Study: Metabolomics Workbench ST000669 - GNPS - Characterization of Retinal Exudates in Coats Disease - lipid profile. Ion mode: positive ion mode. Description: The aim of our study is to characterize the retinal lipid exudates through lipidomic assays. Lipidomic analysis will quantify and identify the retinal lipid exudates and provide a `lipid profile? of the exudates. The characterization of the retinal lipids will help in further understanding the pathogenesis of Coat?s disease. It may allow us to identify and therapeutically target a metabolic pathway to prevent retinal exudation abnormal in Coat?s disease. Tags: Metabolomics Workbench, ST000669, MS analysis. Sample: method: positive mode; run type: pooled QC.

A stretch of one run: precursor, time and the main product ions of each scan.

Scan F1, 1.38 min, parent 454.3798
89.0604 204
133.0853 263
177.1089 131
243.2413 43
283.1729 999
413.2676 77
418.3664 134
437.3470 544

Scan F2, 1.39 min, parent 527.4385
59.0635 214
104.1067 121
161.0194 83
184.0760 89
337.2796 44
338.2697 157
344.2889 67
386.2802 234
424.2521 143
467.2845 202
468.2784 999
492.3600 40
502.3264 54
509.2708 68
509.2931 60

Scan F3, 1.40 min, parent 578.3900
184.0727 104
451.1613 68
502.3248 52
520.3384 999
578.3927 141

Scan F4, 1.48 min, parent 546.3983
133.0853 50
184.0729 999
185.0755 57
247.2045 48
291.2300 83
403.2324 97
528.3423 124
529.3716 426
546.3976 899

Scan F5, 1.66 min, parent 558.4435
133.0869 61
177.1115 28
189.1629 48
207.1739 61
225.1866 48
245.2251 30
263.2315 55
281.2485 241
299.2578 96
317.2693 149
372.2275 64
373.2324 150
469.4067 27
499.2244 46
505.4201 77
523.4272 205
541.4399 242
558.4461 999

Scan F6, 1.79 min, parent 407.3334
88.1124 39
89.0612 33
133.0848 52
149.0231 27
167.0305 19
224.0632 20
239.1468 153
282.0522 44
298.0813 39
306.2321 33
317.1403 50
317.1516 20
319.1933 20
325.2108 153
347.1865 85
347.2080 44
389.2923 37
407.3303 999

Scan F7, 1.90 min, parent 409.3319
123.1193 20
149.0185 105
149.0937 7
150.0242 81
167.0301 15
173.0957 32
196.1261 38
215.1769 26
279.0301 150
392.2816 65
392.2966 24
409.3261 999

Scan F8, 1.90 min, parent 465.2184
119.0844 112
131.0845 51
145.1032 44
167.0619 61
197.0733 161
220.1248 341
223.1466 106
225.0658 57
235.1478 999
236.1503 44
237.1642 270
281.1126 105
299.1136 95
313.1358 139
331.1458 439
448.3329 63
448.3538 83
465.2152 265

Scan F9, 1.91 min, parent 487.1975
171.1409 12
219.0563 172
353.1260 44
443.3214 48
487.1977 999

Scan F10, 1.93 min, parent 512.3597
86.0973 25
133.0901 30
177.1118 23
184.0726 409
185.0766 184
186.0747 81
186.0829 36
279.2235 27
327.1890 29
327.2032 105
431.3857 50
441.3654 98
459.3858 181
477.3950 100
494.3368 50
494.3567 42
495.3959 205
512.3610 999

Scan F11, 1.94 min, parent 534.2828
104.1079 58
105.0720 45
119.0848 382
133.0652 56
249.1142 42
263.1264 78
307.1233 53
397.1548 87
397.2003 93
475.2184 167
517.2535 999
534.2898 829

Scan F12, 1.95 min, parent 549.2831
59.0617 81
104.1078 29
119.0849 202
120.0875 82
133.0654 53
134.0656 36
184.0730 98
185.0776 31
243.1007 31
263.1276 52
398.2013 62
437.1867 82
489.3134 34
490.2463 56
531.3730 30
532.2755 670
549.2901 999

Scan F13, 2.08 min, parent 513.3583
104.1076 31
105.1121 12
124.9996 9
184.0737 122
185.0761 70
186.0778 75
187.0740 17
432.3805 8
436.2760 15
453.1873 23
457.1451 133
457.2910 8
460.3944 14
495.3548 78
496.3891 34
510.3312 9
510.3456 9
513.3651 999

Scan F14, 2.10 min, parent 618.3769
88.1128 315
531.2761 30
618.3737 999

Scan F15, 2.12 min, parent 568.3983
184.0712 157
510.3513 999
532.4454 58
533.4554 87
568.4044 184

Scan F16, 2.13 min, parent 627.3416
97.0765 351
319.2249 65
499.3889 162
592.4592 176
627.3376 999

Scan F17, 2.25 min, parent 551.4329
119.0858 233
120.0879 112
237.1637 46
295.1948 999
313.2045 240
534.2836 905
551.4349 712

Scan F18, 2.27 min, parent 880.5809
119.0855 71
151.0968 49
333.2956 45
350.3229 80
397.1992 60
531.2737 999
548.2988 429
880.5883 185

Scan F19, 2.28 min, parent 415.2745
295.1945 999
296.1984 46
313.2058 252
355.2185 273
373.2231 70
415.2801 87

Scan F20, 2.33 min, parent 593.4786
279.2336 40
280.2285 49
296.1998 38
315.2633 25
319.2033 35
319.2692 22
403.3428 39
403.3631 31
515.3442 35
522.4363 23
533.3549 35
540.4601 28
557.4512 62
558.4318 22
558.4604 208
575.4678 96
576.4598 148
593.4702 999

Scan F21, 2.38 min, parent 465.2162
119.0862 58
197.0732 49
220.1239 380
223.1467 172
225.0631 63
235.1479 891
237.1628 189
251.1438 47
281.1059 97
299.1225 60
313.1368 79
331.1451 999
345.2100 41
361.2033 192
403.2086 65
430.3429 43
465.2226 198

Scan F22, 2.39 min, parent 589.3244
59.0617 143
485.2561 8
531.2679 10
587.5565 6
589.3245 999

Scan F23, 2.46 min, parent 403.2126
297.0123 40
321.2098 448
343.2074 43
403.2138 999

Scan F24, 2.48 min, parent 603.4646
321.2097 999
339.2201 209
603.4654 973

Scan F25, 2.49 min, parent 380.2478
193.1357 42
195.1188 171
238.1347 47
251.0433 73
321.2098 999
338.9698 56
339.2141 281
363.1761 97
363.3082 155
380.2531 199

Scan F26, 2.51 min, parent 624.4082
59.0623 268
59.0787 53
296.0576 31
323.2194 43
506.2894 203
524.3643 55
525.3748 41
562.2820 29
562.3160 696
563.3244 57
571.4398 29
580.3100 101
589.4712 29
606.3552 44
606.3831 74
606.4161 118
617.4625 30
624.4089 999

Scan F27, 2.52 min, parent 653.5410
59.0626 114
88.1125 29
322.2120 19
323.2245 9
371.2267 81
398.2956 14
525.1879 14
580.2233 6
581.2429 60
636.2877 48
637.2811 36
637.3068 57
653.5436 999

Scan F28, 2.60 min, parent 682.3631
525.1817 19
562.3147 9
581.2426 81
622.3373 105
637.3036 170
652.2994 19
659.2858 10
660.2881 8
682.3573 999

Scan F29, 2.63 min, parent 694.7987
59.0624 186
525.1830 74
579.5322 384
581.2463 427
634.4413 158
637.3019 940
656.2834 355
658.2631 45
665.2695 41
665.2884 61
677.3876 44
686.2946 390
694.8029 999

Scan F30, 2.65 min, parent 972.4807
581.2396 162
637.2997 999
638.3066 49
654.3278 330
972.4782 235

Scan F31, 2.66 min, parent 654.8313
337.0239 84
393.0862 75
469.1164 46
525.1783 224
581.2393 688
582.2449 119
637.3000 999
638.3075 360

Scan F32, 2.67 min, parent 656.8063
525.1785 51
526.1843 49
527.1830 118
581.2405 195
582.2412 117
583.2468 430
637.3023 494
638.3066 41
639.3088 999
640.3151 47
654.3279 71
656.8080 156

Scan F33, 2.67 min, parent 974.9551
581.2405 142
637.3021 999
638.3066 165
639.3080 119
640.3148 55
654.3280 200
659.2838 674
966.4479 47
974.9592 850

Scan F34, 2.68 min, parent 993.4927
581.2213 47
581.2452 64
637.3041 999
638.3052 416
654.3218 266
655.3254 69
659.2787 50
659.3023 54
675.2634 53
695.3177 42
695.3537 730
696.3630 358
724.4128 117
993.4872 220

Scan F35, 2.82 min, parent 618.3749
88.1129 477
531.2725 53
618.3747 999

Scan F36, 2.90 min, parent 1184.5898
397.1950 67
531.2726 999
548.2960 80
581.2371 66
637.3013 496
654.3290 159
1184.5975 573

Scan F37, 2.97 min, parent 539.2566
104.1073 79
107.0489 49
131.0911 53
144.0572 33
145.0632 29
159.0809 283
175.0154 88
184.0738 347
185.0765 94
231.0798 77
479.1998 39
483.1873 106
503.3896 29
504.4115 56
521.3626 45
521.3843 126
522.4229 96
539.2535 999

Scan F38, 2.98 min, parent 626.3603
88.1129 177
165.0917 49
166.0958 22
167.0689 15
167.0990 14
293.2090 15
327.2481 9
431.3718 19
431.3896 49
432.3933 81
433.3894 214
539.3816 12
591.4803 22
608.5530 9
609.4050 100
609.4326 21
609.5074 9
626.3591 999

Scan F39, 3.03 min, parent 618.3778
88.1131 627
337.2347 34
338.2383 32
531.2715 51
618.3763 999

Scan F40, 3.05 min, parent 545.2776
165.0309 76
183.0413 180
229.0019 483
295.2195 43
321.2431 83
379.0873 54
379.1077 72
397.1986 62
435.1669 999
545.2728 413

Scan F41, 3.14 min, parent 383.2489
323.2256 999
341.2355 202
383.2487 179

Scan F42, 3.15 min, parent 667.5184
309.2096 170
323.2250 662
327.2205 35
341.2363 133
383.2468 100
607.4942 607
625.5012 51
667.5140 999

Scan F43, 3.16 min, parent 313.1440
91.0556 525
121.0295 58
149.0217 999
173.0972 52
205.0861 374
296.1962 91

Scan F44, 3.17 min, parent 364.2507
57.0736 44
255.2592 221
272.2675 60
323.2260 999
327.2892 88
328.2854 166
329.2927 765
341.2379 232
347.3021 447
364.2533 163

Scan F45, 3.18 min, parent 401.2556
225.1263 120
323.2267 999
341.2050 111
341.2321 325
360.2310 114
366.3393 115
401.2578 321

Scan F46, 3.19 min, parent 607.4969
323.2259 999
341.2345 206
607.4933 750

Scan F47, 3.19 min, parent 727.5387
309.2093 133
323.2256 306
341.2353 72
383.2480 123
443.2660 210
607.4957 358
667.5160 999
727.5387 90

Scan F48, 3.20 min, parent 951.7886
323.2235 66
607.4926 163
667.5165 999
891.7656 122
951.7897 262

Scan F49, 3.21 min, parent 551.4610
59.0650 125
119.0897 284
431.2636 203
447.3329 275
515.4672 222
533.4573 999
534.2851 376
551.4586 573

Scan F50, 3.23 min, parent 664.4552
184.0737 209
279.2415 32
320.2066 10
346.2946 15
367.2888 21
499.2326 18
544.1629 70
554.2524 26
604.1757 27
604.3925 20
617.1987 14
634.1757 27
647.3208 21
647.3603 21
647.4339 14
647.5237 62
664.4537 999

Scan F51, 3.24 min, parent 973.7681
615.4661 76
629.4475 47
629.4788 280
689.4986 646
809.4785 28
913.7451 227
931.7353 58
931.7585 38
973.7650 999

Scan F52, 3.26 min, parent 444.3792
59.0626 781
310.2159 78
323.2261 100
324.2295 511
342.2371 82
383.2491 50
384.2530 151
409.3674 39
444.3789 999

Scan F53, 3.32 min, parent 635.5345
59.0629 280
250.1767 55
329.2440 140
337.2124 47
350.3100 32
351.3061 576
352.3112 24
355.2169 258
373.2309 25
618.1875 53
618.4218 32
635.5281 999

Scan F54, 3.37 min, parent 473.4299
59.0623 205
88.1125 731
171.0023 52
189.0412 59
301.1318 65
301.1503 50
413.2675 999
414.2667 226
415.2574 99
438.3946 53
456.3484 46
473.4293 406

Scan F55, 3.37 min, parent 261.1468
98.9753 999
99.9788 368
139.9961 72
140.0033 217
141.0044 273
158.9975 695
159.0322 116
160.0042 523
160.0383 349
177.0167 41
201.0749 261
219.0888 272

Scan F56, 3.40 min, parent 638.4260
59.0626 245
165.0290 20
353.1760 31
354.1969 29
393.0905 25
526.2120 10
581.2735 38
582.2816 115
636.3265 14
638.4269 999

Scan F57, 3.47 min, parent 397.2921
59.0629 113
119.0782 23
119.0921 23
155.0304 243
173.0429 402
212.8858 21
216.9531 83
256.9580 117
256.9733 38
285.1666 113
337.2406 43
397.2904 999

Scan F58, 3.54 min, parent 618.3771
88.1126 256
228.2649 15
559.1550 46
618.3739 999

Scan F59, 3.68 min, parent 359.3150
57.0722 50
71.0884 44
95.0903 102
123.1186 125
240.9861 108
256.9557 72
256.9686 95
257.9683 422
267.2631 412
299.1553 72
299.3127 150
323.2098 56
341.3017 999
342.0988 720
342.3045 161
359.3114 508

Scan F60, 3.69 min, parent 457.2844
173.0433 153
285.1684 196
323.2241 581
336.9384 63
337.2447 189
341.2377 126
345.1633 53
355.2540 86
397.2924 999
401.2141 99
415.2766 100
415.3046 86
416.2615 105
457.2813 937

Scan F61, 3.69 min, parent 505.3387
59.0629 255
59.0892 18
114.0600 33
133.0625 27
133.0817 15
149.0240 19
361.2078 58
429.3644 64
459.4188 66
487.3690 68
488.2807 102
505.3356 999

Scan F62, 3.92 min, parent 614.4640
133.0635 52
177.0910 392
281.2433 50
299.2601 21
317.2666 58
415.2330 91
458.9975 21
489.0500 24
555.1584 22
597.4642 33
597.5161 31
614.4597 999

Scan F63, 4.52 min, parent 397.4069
59.0624 816
60.0625 162
155.0291 42
285.1691 77
303.3059 49
321.3136 130
338.3421 999
339.3438 49

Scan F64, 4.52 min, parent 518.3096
180.9785 198
360.3210 883
399.2721 74
458.2942 135
476.3102 81
518.3113 999

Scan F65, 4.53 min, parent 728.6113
149.0231 336
167.0337 110
261.1499 51
279.1595 92
391.2838 999

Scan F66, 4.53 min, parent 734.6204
173.0405 56
285.1652 135
396.4009 67
397.2927 999
397.3970 96
415.3050 187
734.6248 481

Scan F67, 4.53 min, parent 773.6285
376.2883 108
436.3113 999
436.4037 50

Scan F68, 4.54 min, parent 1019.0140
344.3494 999
681.6816 819
1019.0156 180

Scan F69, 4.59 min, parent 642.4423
119.0857 261
239.2357 41
385.2946 111
487.3396 59
505.3514 173
625.4089 999
642.4337 531

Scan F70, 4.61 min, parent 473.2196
147.0213 132
147.1176 41
165.0318 52
229.0035 42
305.0348 50
361.0969 110
417.1590 999
473.2211 443

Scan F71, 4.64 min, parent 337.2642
57.0844 173
59.0623 999
98.9784 380
98.9827 228
109.1029 80
123.1159 170
175.1489 405
201.0425 868
214.9579 392
216.9403 845
256.9697 613
258.9531 246
274.8881 380

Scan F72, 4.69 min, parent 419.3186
57.0732 115
71.0873 254
85.1027 212
127.1498 225
149.0226 999
167.0398 80
275.1669 280
293.1786 151
299.1340 76
360.3269 230
419.3152 883

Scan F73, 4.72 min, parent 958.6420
509.1833 92
565.2465 110
621.3063 999
958.6378 325

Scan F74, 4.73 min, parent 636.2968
175.1327 48
619.3056 999
621.2831 182
621.3199 273
